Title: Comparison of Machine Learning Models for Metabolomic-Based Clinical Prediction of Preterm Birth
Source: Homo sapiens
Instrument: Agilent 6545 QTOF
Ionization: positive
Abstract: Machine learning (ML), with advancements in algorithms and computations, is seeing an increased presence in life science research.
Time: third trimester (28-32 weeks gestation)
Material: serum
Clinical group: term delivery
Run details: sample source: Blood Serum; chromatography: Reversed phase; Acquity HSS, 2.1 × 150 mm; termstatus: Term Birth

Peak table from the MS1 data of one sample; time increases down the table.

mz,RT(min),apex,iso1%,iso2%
409.197,10.85,2.4e3,27,-
295.166,10.85,1.8e3,19,-
546.877,10.85,1.3e3,-,-
513.001,10.85,1.1e3,-,-
528.011,10.85,1.0e3,-,-
549.355,10.86,1.4e3,-,-
514.653,10.87,9.2e2,-,-
91.007,10.88,1.3e3,-,-
431.278,10.88,5.0e3,39,-
428.801,10.88,2.6e3,16,-
513.336,10.88,1.1e3,51,-
379.186,10.89,5.0e3,21,-
643.412,10.89,3.6e3,64,-
644.492,10.89,1.0e3,-,-
429.302,10.90,1.2e3,-,-
644.415,10.90,9.6e2,-,-
649.447,10.91,2.3e3,-,-
611.374,10.91,1.8e3,31,-
269.247,10.91,2.4e3,18,-
641.435,10.91,2.2e3,47,-
638.456,10.91,9.4e2,-,-
490.335,10.92,1.6e3,40,-
524.864,10.92,1.1e3,-,-
839.568,10.92,1.9e3,40,-
140.067,10.92,1.6e3,-,-
695.396,10.92,1.3e3,37,-
834.612,10.92,1.2e3,40,-
339.156,10.93,3.5e3,18,41
124.964,10.93,1.3e3,-,-
460.288,10.93,1.2e3,-,-
369.127,10.93,1.1e3,-,-
523.861,10.94,5.8e3,-,-
526.339,10.94,5.8e3,21,-
640.934,10.94,3.4e3,-,-
324.216,10.96,3.7e3,21,-
57.069,10.96,1.2e3,-,-
363.110,10.96,9.8e2,-,-
498.661,10.96,9.6e2,-,-
409.197,10.97,2.1e3,22,-
205.086,10.97,1.3e3,-,-
317.114,10.97,9.4e2,-,-
411.092,10.97,1.1e3,36,-
524.363,10.98,3.0e3,-,-
526.840,10.98,3.0e3,-,-
619.422,10.98,2.7e3,-,-
498.326,10.99,1.2e3,-,-
521.383,10.99,1.4e3,-,-
621.399,11.00,3.9e3,66,-
616.443,11.00,9.6e2,74,-
618.921,11.01,4.0e3,26,-
379.186,11.02,5.2e3,24,-
591.403,11.02,9.1e2,-,-
795.542,11.04,2.0e3,39,-
713.981,11.04,1.2e3,36,-
547.376,11.04,1.3e3,-,-
542.424,11.04,1.0e3,-,-
716.960,11.04,9.2e2,-,-
353.207,11.05,1.4e3,24,-
483.651,11.05,1.0e3,-,-
504.326,11.06,5.9e3,-,-
409.265,11.06,2.4e3,-,-
406.788,11.06,9.8e2,53,-
349.176,11.07,6.0e3,19,-
157.083,11.07,1.3e3,-,-
501.848,11.07,5.5e3,51,-
503.353,11.07,2.0e3,-,-
790.586,11.07,1.0e3,41,-
498.398,11.08,1.2e3,28,-
716.458,11.08,1.0e3,39,-
504.827,11.08,2.9e3,37,-
605.421,11.08,1.1e3,38,-
327.228,11.08,9.9e2,-,-
331.223,11.09,1.6e3,25,-
409.767,11.09,1.0e3,-,-
714.483,11.09,9.1e2,-,-
459.327,11.09,2.7e3,-,-
596.908,11.10,3.8e3,68,-
485.303,11.10,9.7e2,-,-
454.372,11.10,9.3e2,-,-
599.887,11.10,2.5e3,13,-
499.370,11.10,1.3e3,-,-
597.910,11.12,1.0e3,-,-
410.346,11.12,8.8e2,-,-
283.223,11.12,6.0e3,-,-
415.301,11.12,4.6e3,22,-
594.430,11.12,1.1e3,-,-
599.386,11.13,4.0e3,27,-
371.275,11.13,5.3e3,21,-
186.583,11.14,8.9e2,-,-
284.227,11.14,9.5e2,-,-
465.244,11.15,1.2e3,27,-
692.469,11.15,1.1e3,45,-
547.024,11.17,8.8e2,-,-
691.968,11.17,1.6e3,31,-
581.364,11.17,1.3e3,36,-
480.336,11.19,2.0e3,-,-
532.349,11.19,9.2e2,-,-
482.814,11.20,2.1e3,45,-
694.446,11.20,1.3e3,74,-
479.835,11.21,4.5e3,19,-
